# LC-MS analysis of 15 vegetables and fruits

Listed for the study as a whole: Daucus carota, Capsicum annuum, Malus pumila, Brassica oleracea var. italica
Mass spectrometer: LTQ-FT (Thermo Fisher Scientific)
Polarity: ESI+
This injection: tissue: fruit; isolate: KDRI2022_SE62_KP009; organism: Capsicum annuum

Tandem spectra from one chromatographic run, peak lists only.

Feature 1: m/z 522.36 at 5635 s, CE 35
184.01   30, 270.11   2, 297.55   2, 394.48   1, 459.34   2, 462.56   1, 504.44   100, 505.36   2

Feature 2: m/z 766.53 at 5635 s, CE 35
217.20   2, 247.17   5, 263.23   2, 291.15   10, 299.50   1, 305.21   1, 309.05   6, 317.20   2, 334.97   4, 353.09   1, 397.18   1, 425.32   2, 439.30   2, 452.35   2, 469.31   5, 491.22   2, 513.19   4, 596.48   4, 599.02   1, 602.38   2, 669.48   2, 678.50   2, 692.73   2, 703.47   2, 705.24   4, 715.64   2, 731.26   2, 749.13   100

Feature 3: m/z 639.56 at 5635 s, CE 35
188.93   7, 201.05   6, 215.03   6, 249.32   6, 283.25   6, 291.94   10, 296.21   7, 325.19   8, 331.41   9, 333.20   7, 359.05   6, 361.29   6, 369.21   13, 371.15   21, 387.16   39, 389.17   100, 406.91   32, 423.63   9, 432.05   5, 493.05   7, 551.18   10, 575.51   11, 603.25   9, 607.62   6, 611.17   10, 621.40   96, 622.12   14, 639.85   9

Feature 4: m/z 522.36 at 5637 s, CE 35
184.07   35, 270.41   2, 271.36   1, 293.21   1, 297.38   1, 379.24   1, 446.22   2, 485.95   1, 504.44   100, 513.84   1

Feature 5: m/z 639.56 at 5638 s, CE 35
190.99   6, 200.87   5, 205.03   14, 219.11   11, 254.99   5, 267.33   5, 327.37   13, 333.46   10, 335.47   5, 340.14   8, 369.16   12, 371.42   14, 373.09   8, 374.94   7, 387.02   17, 389.15   72, 405.21   8, 406.92   47, 430.89   6, 453.50   5, 487.18   6, 493.48   9, 535.53   6, 553.66   13, 579.31   15, 611.56   17, 621.43   100, 622.31   5

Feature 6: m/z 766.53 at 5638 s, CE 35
279.30   2, 291.26   7, 309.26   2, 322.78   2, 334.97   9, 381.14   3, 383.22   3, 387.51   2, 397.43   4, 425.32   2, 441.26   1, 472.38   5, 499.15   2, 511.23   1, 513.30   2, 549.67   4, 557.47   1, 579.19   1, 579.91   1, 623.23   6, 661.15   2, 681.94   1, 685.63   1, 705.13   3, 720.36   3, 730.66   2, 747.84   3, 749.32   100

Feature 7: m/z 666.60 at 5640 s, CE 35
225.15   9, 255.46   13, 287.07   84, 301.15   10, 308.25   9, 309.20   27, 311.30   9, 325.31   19, 336.50   8, 373.28   7, 389.07   7, 414.23   10, 508.35   12, 521.19   11, 535.04   17, 553.73   21, 577.25   10, 597.09   18, 605.41   8, 606.42   23, 609.17   13, 610.37   42, 617.45   14, 630.26   9, 635.47   10, 648.27   100, 648.94   12, 649.71   7

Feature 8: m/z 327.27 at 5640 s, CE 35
96.79   2, 124.07   1, 128.99   4, 130.02   3, 143.06   1, 143.98   3, 154.88   2, 156.03   2, 157.92   2, 169.98   1, 186.15   2, 199.29   2, 200.10   1, 207.94   1, 212.51   1, 213.26   2, 214.13   5, 227.02   2, 228.02   3, 249.47   1, 250.19   6, 279.18   1, 281.60   2, 282.23   4, 292.14   6, 297.15   2, 300.24   1, 310.19   100

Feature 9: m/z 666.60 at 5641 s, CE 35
187.41   14, 255.06   9, 261.35   14, 270.12   11, 275.08   14, 276.42   10, 286.94   100, 288.13   13, 311.33   14, 329.28   11, 332.36   13, 365.26   9, 406.61   24, 411.20   9, 413.34   10, 421.15   17, 493.42   10, 496.96   9, 535.07   22, 546.47   13, 571.53   15, 581.05   14, 593.22   11, 604.32   10, 624.62   18, 649.41   88, 651.04   39, 659.54   11

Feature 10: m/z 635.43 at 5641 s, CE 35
208.87   7, 271.21   9, 287.18   9, 309.42   27, 319.33   5, 353.17   7, 378.99   4, 392.47   6, 399.19   8, 419.08   5, 471.23   5, 473.26   5, 515.64   5, 531.18   5, 542.92   6, 545.27   7, 547.25   13, 567.92   7, 573.26   6, 574.29   4, 575.60   22, 577.43   18, 588.95   5, 589.75   5, 599.60   28, 603.70   12, 617.21   100, 618.10   32

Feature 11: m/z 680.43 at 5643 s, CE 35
211.15   6, 222.23   8, 225.13   8, 234.07   5, 235.41   4, 241.27   6, 313.01   3, 327.43   8, 345.33   4, 347.27   4, 355.03   7, 361.32   3, 391.39   4, 399.05   100, 407.57   10, 427.36   5, 444.18   5, 462.24   3, 516.60   4, 569.36   4, 600.44   5, 618.76   11, 621.09   3, 627.36   3, 633.63   3, 645.31   12, 662.02   62, 663.05   15

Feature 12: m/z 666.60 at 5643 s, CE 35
279.07   14, 286.97   100, 337.44   22, 339.19   12, 370.54   17, 387.13   12, 421.51   12, 429.15   13, 431.40   11, 450.25   22, 463.40   11, 468.18   11, 499.51   20, 534.96   44, 535.58   26, 581.13   22, 581.76   19, 582.42   13, 595.66   16, 606.93   26, 607.74   16, 609.16   13, 620.93   20, 623.85   17, 631.65   17, 646.55   15, 649.08   57, 649.69   27

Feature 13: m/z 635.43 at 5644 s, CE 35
267.92   18, 309.31   83, 335.77   19, 383.51   18, 389.18   25, 400.48   19, 405.20   42, 437.31   16, 445.24   15, 461.31   21, 477.37   19, 485.24   24, 488.18   41, 507.51   19, 519.67   23, 524.72   25, 528.21   29, 530.53   16, 535.86   23, 557.78   27, 559.85   16, 575.28   21, 577.21   34, 585.58   29, 589.16   25, 599.43   73, 617.25   100, 618.17   88

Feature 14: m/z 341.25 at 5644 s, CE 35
105.00   2, 106.99   1, 121.03   2, 131.01   1, 135.04   5, 142.97   4, 146.93   1, 149.07   2, 159.02   4, 160.98   2, 163.02   2, 165.08   2, 168.95   3, 172.98   8, 183.03   3, 187.11   2, 205.04   1, 211.04   4, 245.07   3, 247.13   7, 259.22   1, 295.21   4, 299.25   3, 303.34   2, 304.72   2, 305.41   3, 323.26   100, 324.98   2

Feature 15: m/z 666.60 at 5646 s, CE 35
254.84   8, 285.15   7, 287.06   64, 311.36   7, 369.38   9, 377.12   11, 388.98   6, 403.48   8, 406.35   9, 419.21   8, 429.41   18, 435.45   7, 439.31   9, 449.29   10, 463.56   7, 467.14   6, 489.43   7, 535.23   51, 549.51   7, 579.46   9, 593.38   14, 607.57   12, 625.24   9, 626.25   7, 631.42   8, 639.25   7, 649.28   100, 650.57   20

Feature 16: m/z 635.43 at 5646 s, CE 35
205.17   11, 212.90   16, 227.18   7, 235.12   9, 261.14   8, 262.11   7, 272.33   7, 309.19   51, 313.18   10, 357.12   10, 371.27   11, 373.98   7, 388.54   10, 393.35   8, 397.44   11, 431.36   15, 435.29   10, 441.26   18, 466.33   9, 481.88   27, 489.15   8, 497.64   17, 501.60   8, 546.63   8, 599.22   35, 604.11   19, 617.24   100, 618.24   100

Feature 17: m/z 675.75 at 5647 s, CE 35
251.14   45, 299.44   23, 325.52   48, 335.46   24, 352.97   53, 357.40   42, 367.27   30, 368.70   24, 369.74   94, 413.33   25, 459.17   35, 475.50   34, 523.36   28, 544.01   28, 555.05   34, 573.94   42, 585.08   56, 613.53   34, 617.56   30, 621.76   25, 628.11   55, 629.49   32, 639.36   36, 640.00   35, 657.43   100, 658.30   32, 661.89   86, 675.55   69

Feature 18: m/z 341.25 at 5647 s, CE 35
106.98   2, 120.84   6, 130.99   2, 135.03   2, 142.94   2, 146.83   2, 149.07   2, 151.04   2, 156.92   2, 158.98   4, 168.90   4, 173.04   11, 182.97   2, 187.14   3, 191.12   2, 211.01   3, 245.30   3, 247.27   7, 267.19   2, 273.18   2, 281.10   2, 283.35   2, 285.17   2, 298.46   2, 299.29   4, 305.27   4, 323.21   100, 325.23   3

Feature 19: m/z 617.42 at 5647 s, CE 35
233.29   7, 251.22   8, 261.19   18, 289.32   10, 299.29   10, 307.08   27, 309.35   54, 311.37   8, 335.44   24, 337.41   7, 353.25   9, 364.28   7, 369.38   9, 409.31   7, 412.80   10, 431.36   24, 457.57   9, 499.10   7, 525.01   11, 553.47   7, 557.13   15, 559.58   22, 561.39   27, 568.48   9, 571.12   18, 581.27   18, 585.46   7, 599.22   100

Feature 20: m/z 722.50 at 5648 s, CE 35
219.25   2, 235.16   1, 247.30   6, 273.17   2, 291.36   9, 309.04   2, 335.15   2, 353.25   6, 397.20   1, 429.35   6, 435.30   3, 454.80   2, 485.14   2, 546.43   2, 560.25   2, 566.34   1, 586.68   2, 589.38   4, 598.01   2, 617.30   3, 655.29   3, 662.39   3, 675.95   2, 680.23   2, 686.21   3, 691.09   3, 703.57   3, 705.15   100

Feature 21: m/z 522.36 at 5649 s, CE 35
166.25   1, 184.05   17, 185.09   7, 251.09   1, 253.20   1, 270.38   2, 271.18   1, 298.52   5, 315.21   2, 321.45   2, 342.73   1, 373.46   1, 374.81   1, 403.28   1, 419.25   4, 435.14   1, 437.30   2, 449.16   1, 465.38   1, 504.31   4, 505.48   100, 506.29   1

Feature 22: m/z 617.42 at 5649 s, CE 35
180.76   6, 188.15   7, 195.08   7, 209.26   7, 221.19   10, 249.00   10, 261.23   8, 273.55   9, 306.96   7, 308.35   6, 309.46   8, 310.22   9, 335.30   20, 352.83   12, 383.26   7, 416.95   11, 420.02   6, 425.33   5, 431.27   5, 465.40   7, 472.99   6, 515.30   7, 525.30   11, 559.75   5, 569.10   15, 570.93   18, 576.40   6, 599.46   100

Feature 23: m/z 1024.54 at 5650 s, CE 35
354.51   1, 446.61   2, 545.93   2, 575.55   4, 609.33   1, 616.33   2, 678.47   25, 692.67   2, 695.75   2, 696.50   29, 714.74   4, 720.62   1, 721.73   1, 738.30   1, 789.45   2, 813.91   1, 824.64   3, 842.42   55, 860.48   90, 878.52   27, 887.43   2, 945.89   3, 991.61   1, 1006.41   100

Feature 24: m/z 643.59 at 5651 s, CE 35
255.13   2, 265.79   4, 267.32   4, 285.16   3, 308.24   10, 322.45   2, 334.73   12, 335.39   100, 336.42   37, 339.28   4, 344.31   2, 359.16   3, 371.15   2, 374.20   10, 429.44   5, 434.57   2, 447.24   2, 454.66   4, 503.30   3, 511.25   4, 554.03   2, 558.73   3, 583.17   3, 594.03   3, 611.32   2, 625.31   28, 635.06   3, 643.62   4

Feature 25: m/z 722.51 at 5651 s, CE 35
221.02   5, 253.02   3, 270.56   2, 283.39   2, 291.24   7, 299.07   2, 317.16   2, 335.01   8, 339.27   1, 360.64   2, 379.01   4, 394.34   1, 397.28   3, 421.21   2, 423.35   2, 485.45   2, 542.22   1, 579.18   3, 582.27   1, 614.27   2, 616.93   3, 661.31   7, 662.67   3, 676.10   1, 684.28   2, 690.12   2, 703.77   2, 705.28   100

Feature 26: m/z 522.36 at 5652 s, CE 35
184.00   34, 185.00   7, 271.11   1, 293.31   1, 341.22   2, 347.23   1, 353.33   3, 411.19   2, 419.35   4, 441.46   2, 464.69   2, 473.55   2, 478.35   1, 487.32   4, 504.25   5, 505.46   100, 506.23   1

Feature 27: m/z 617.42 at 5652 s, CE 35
208.96   12, 263.21   9, 279.01   9, 284.38   8, 285.30   10, 299.42   7, 307.20   52, 309.33   69, 310.57   18, 319.33   8, 335.31   46, 337.06   8, 339.56   9, 348.99   9, 352.89   14, 431.22   27, 433.12   7, 465.55   6, 499.69   7, 524.79   26, 543.40   18, 559.27   31, 571.15   19, 581.69   29, 598.63   14, 599.31   100, 600.28   9, 617.58   7

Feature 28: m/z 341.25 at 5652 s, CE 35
106.95   3, 108.98   2, 120.97   6, 123.01   2, 124.95   2, 130.97   2, 135.09   4, 136.94   2, 143.03   5, 157.04   2, 158.96   3, 165.18   2, 173.02   9, 182.94   3, 197.07   2, 200.95   2, 211.17   2, 229.19   2, 245.08   2, 247.29   5, 257.08   2, 283.15   3, 295.19   5, 299.17   3, 305.29   6, 313.23   4, 323.24   100, 325.08   3

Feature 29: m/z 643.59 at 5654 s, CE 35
214.57   4, 249.03   3, 259.06   3, 264.87   5, 308.38   6, 314.23   2, 335.39   100, 336.42   16, 337.32   3, 389.38   3, 391.11   3, 445.81   2, 448.23   7, 451.18   3, 455.28   3, 531.64   3, 549.27   5, 550.95   2, 559.16   2, 571.12   6, 576.30   3, 581.30   5, 597.12   6, 607.32   5, 611.49   4, 612.36   3, 615.83   3, 625.39   17

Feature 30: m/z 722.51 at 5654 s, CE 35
291.17   10, 309.28   4, 315.41   2, 323.21   3, 327.07   2, 335.22   10, 352.95   3, 379.35   3, 392.56   2, 394.83   2, 438.58   2, 447.43   2, 454.98   1, 477.75   1, 485.28   2, 513.11   2, 525.46   2, 529.25   2, 560.45   2, 579.20   11, 593.54   2, 617.05   3, 617.69   2, 646.98   2, 661.16   9, 687.13   2, 703.95   3, 705.26   100

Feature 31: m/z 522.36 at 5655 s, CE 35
184.02   46, 185.12   11, 297.11   1, 298.32   3, 308.38   1, 331.06   1, 337.16   1, 351.14   2, 379.71   1, 392.44   1, 418.65   4, 419.31   6, 429.69   1, 435.26   1, 446.35   1, 452.50   1, 455.02   1, 462.88   1, 465.33   3, 486.51   1, 487.27   2, 490.56   3, 491.41   3, 492.37   2, 504.71   27, 505.50   100, 506.54   2

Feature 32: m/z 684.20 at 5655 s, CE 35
221.00   6, 225.04   2, 267.09   8, 325.00   4, 327.12   2, 337.16   2, 340.99   64, 341.71   3, 355.02   14, 358.50   7, 429.09   100, 441.37   2, 445.07   3, 464.59   2, 518.81   3, 569.30   2, 571.17   14, 613.94   2, 622.80   9, 623.70   3, 625.48   17, 639.41   2, 643.01   7, 652.11   4, 661.23   3, 665.53   5, 666.58   7, 667.19   6

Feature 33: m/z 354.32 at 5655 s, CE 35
110.95   2, 128.81   2, 253.14   1, 267.24   2, 295.21   7, 310.19   1, 313.15   100, 318.17   2, 319.22   2, 331.08   39, 336.20   24, 337.22   8, 354.33   1

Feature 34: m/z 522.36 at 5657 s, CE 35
183.97   35, 445.48   1, 504.39   100

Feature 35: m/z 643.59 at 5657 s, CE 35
235.27   3, 251.06   3, 283.12   5, 300.17   3, 308.39   11, 309.37   6, 335.40   100, 336.39   63, 345.38   3, 355.22   4, 365.42   3, 370.80   7, 390.49   3, 391.46   3, 518.88   3, 543.23   3, 544.90   4, 547.74   5, 553.46   8, 565.51   6, 571.73   3, 572.83   4, 594.67   9, 596.72   9, 597.82   4, 625.27   18, 625.92   12, 626.55   11

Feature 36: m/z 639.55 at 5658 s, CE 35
190.97   8, 269.22   10, 285.28   9, 292.76   8, 333.22   13, 335.52   18, 369.32   20, 370.62   16, 371.29   21, 378.35   8, 387.18   44, 389.34   80, 406.37   19, 407.13   26, 409.18   7, 419.72   11, 425.33   12, 429.75   10, 476.61   7, 480.66   10, 493.21   11, 549.06   8, 555.73   7, 590.39   9, 595.39   11, 611.37   33, 621.40   100, 622.35   11

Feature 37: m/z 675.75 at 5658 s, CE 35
209.37   18, 243.30   20, 367.27   15, 384.44   17, 425.23   9, 445.66   10, 457.85   11, 459.46   10, 512.57   22, 544.31   20, 548.96   10, 570.93   11, 580.04   15, 589.04   26, 601.34   28, 617.63   16, 618.45   12, 620.69   14, 622.75   99, 628.98   27, 630.66   29, 634.10   18, 639.38   42, 640.27   45, 647.17   18, 657.40   100, 658.56   31, 675.36   16

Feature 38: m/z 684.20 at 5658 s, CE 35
221.05   5, 229.34   3, 243.26   3, 250.80   8, 267.00   3, 281.08   8, 284.73   3, 294.82   2, 324.93   4, 340.96   59, 355.09   25, 373.08   4, 419.64   3, 428.99   100, 445.02   5, 501.61   3, 562.30   3, 570.86   18, 622.68   9, 623.39   6, 624.92   4, 625.98   3, 642.68   3, 643.44   3, 648.13   3, 665.28   9, 666.38   9, 667.70   3

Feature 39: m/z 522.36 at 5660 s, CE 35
183.98   35, 258.17   1, 298.62   1, 504.40   100

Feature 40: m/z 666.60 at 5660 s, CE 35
202.97   12, 287.07   42, 309.46   12, 312.72   17, 316.66   10, 422.41   13, 425.40   24, 462.44   10, 469.29   20, 474.30   15, 489.51   15, 496.65   15, 520.12   14, 535.24   30, 553.43   11, 577.31   12, 599.53   11, 605.49   10, 606.57   23, 609.48   25, 610.55   19, 614.16   66, 617.35   21, 623.82   12, 627.13   10, 642.42   11, 648.43   100, 650.76   11

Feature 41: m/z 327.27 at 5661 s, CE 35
96.93   2, 110.07   1, 111.10   2, 122.93   2, 128.95   3, 129.93   2, 142.85   2, 144.02   2, 154.43   1, 155.33   1, 156.04   3, 157.99   1, 170.03   1, 185.30   1, 194.25   1, 199.00   2, 213.19   1, 214.06   6, 228.07   3, 248.85   2, 249.65   2, 250.34   5, 268.02   2, 282.28   8, 292.04   4, 297.17   2, 300.33   1, 310.16   100

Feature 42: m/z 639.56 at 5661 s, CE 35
222.85   9, 226.99   8, 228.47   6, 247.42   7, 331.23   8, 333.88   10, 335.17   8, 344.92   28, 369.32   34, 371.22   59, 373.18   7, 387.17   56, 388.75   10, 389.37   75, 397.06   8, 406.48   20, 439.23   13, 461.31   7, 509.27   14, 579.10   8, 580.30   12, 586.15   7, 593.45   18, 594.74   7, 608.77   8, 611.52   21, 621.38   100, 622.53   54

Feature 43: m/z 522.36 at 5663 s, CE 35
183.96   30, 504.38   100

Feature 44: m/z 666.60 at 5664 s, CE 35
225.13   14, 287.31   20, 311.49   17, 329.11   11, 360.45   15, 371.11   16, 397.45   20, 419.10   13, 438.44   16, 462.47   27, 482.54   14, 493.33   12, 535.52   10, 552.69   13, 553.70   11, 581.20   30, 589.72   28, 593.13   13, 608.23   11, 609.33   32, 610.51   24, 614.42   19, 617.23   16, 625.17   21, 635.82   21, 637.59   12, 648.41   98, 649.41   100

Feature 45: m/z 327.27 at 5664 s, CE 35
97.01   2, 108.93   1, 110.88   2, 111.93   1, 128.88   3, 129.93   3, 142.89   2, 144.02   1, 154.99   1, 155.96   2, 165.47   1, 168.96   1, 199.90   2, 213.04   2, 214.11   3, 218.07   2, 226.14   2, 227.29   2, 228.14   5, 249.11   3, 250.28   6, 254.16   1, 268.08   1, 282.17   10, 292.21   5, 297.08   3, 300.21   1, 310.23   100

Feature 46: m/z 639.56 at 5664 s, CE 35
186.99   7, 201.23   6, 205.01   6, 251.26   6, 313.11   11, 317.13   6, 319.20   9, 335.29   10, 369.34   17, 371.39   21, 373.35   10, 387.17   26, 388.71   21, 389.35   83, 406.58   23, 407.24   26, 429.86   8, 472.12   6, 547.34   6, 553.41   8, 590.32   7, 593.30   8, 595.23   10, 607.56   10, 611.45   43, 619.34   6, 621.53   100, 622.69   6

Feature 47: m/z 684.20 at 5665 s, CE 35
196.91   3, 206.82   2, 220.98   3, 225.28   3, 252.22   3, 267.00   5, 280.95   3, 325.02   7, 341.01   44, 355.03   18, 358.00   4, 419.37   3, 423.70   2, 428.96   100, 444.88   4, 557.12   3, 570.70   8, 571.37   7, 592.34   2, 595.23   4, 597.50   5, 622.65   16, 623.34   19, 625.35   11, 649.11   4, 655.09   2, 665.36   7, 667.41   3

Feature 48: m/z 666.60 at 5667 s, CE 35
211.04   28, 249.17   17, 287.13   16, 301.40   25, 311.28   19, 362.48   38, 373.03   45, 445.35   25, 474.21   18, 509.59   47, 520.57   19, 523.36   19, 527.10   18, 535.11   59, 543.21   52, 571.28   25, 580.42   38, 591.46   19, 598.96   22, 605.92   17, 609.34   17, 610.40   100, 617.51   25, 625.86   20, 648.10   51, 648.80   63, 649.59   71, 666.58   27

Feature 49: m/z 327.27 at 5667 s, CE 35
95.15   1, 96.93   2, 97.98   1, 110.97   1, 128.89   3, 129.94   1, 131.94   2, 143.03   2, 154.97   1, 155.94   2, 172.10   1, 186.04   1, 212.38   2, 213.11   2, 214.08   5, 226.14   1, 227.15   1, 228.09   4, 249.07   3, 250.23   7, 251.32   1, 268.23   3, 282.19   6, 292.18   3, 310.19   100

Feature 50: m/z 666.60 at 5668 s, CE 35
262.93   8, 287.17   94, 288.00   8, 312.91   9, 341.06   18, 353.03   11, 383.19   16, 409.37   12, 429.21   16, 439.26   16, 448.22   8, 457.58   21, 497.27   15, 511.38   9, 535.17   45, 547.42   10, 551.25   9, 564.00   8, 577.48   11, 581.60   9, 610.60   21, 615.04   9, 618.09   11, 621.49   21, 631.22   14, 649.44   100, 650.83   18, 657.93   21

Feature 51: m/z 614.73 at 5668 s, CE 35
232.15   11, 239.26   12, 269.32   11, 281.25   17, 307.22   71, 308.54   22, 317.14   16, 319.38   23, 349.02   13, 372.34   14, 382.70   13, 383.93   12, 410.73   14, 427.49   14, 443.56   14, 449.38   16, 479.49   13, 503.26   13, 524.66   11, 532.92   14, 537.27   21, 565.23   30, 572.27   16, 573.41   27, 578.51   18, 579.26   22, 596.38   61, 597.39   100
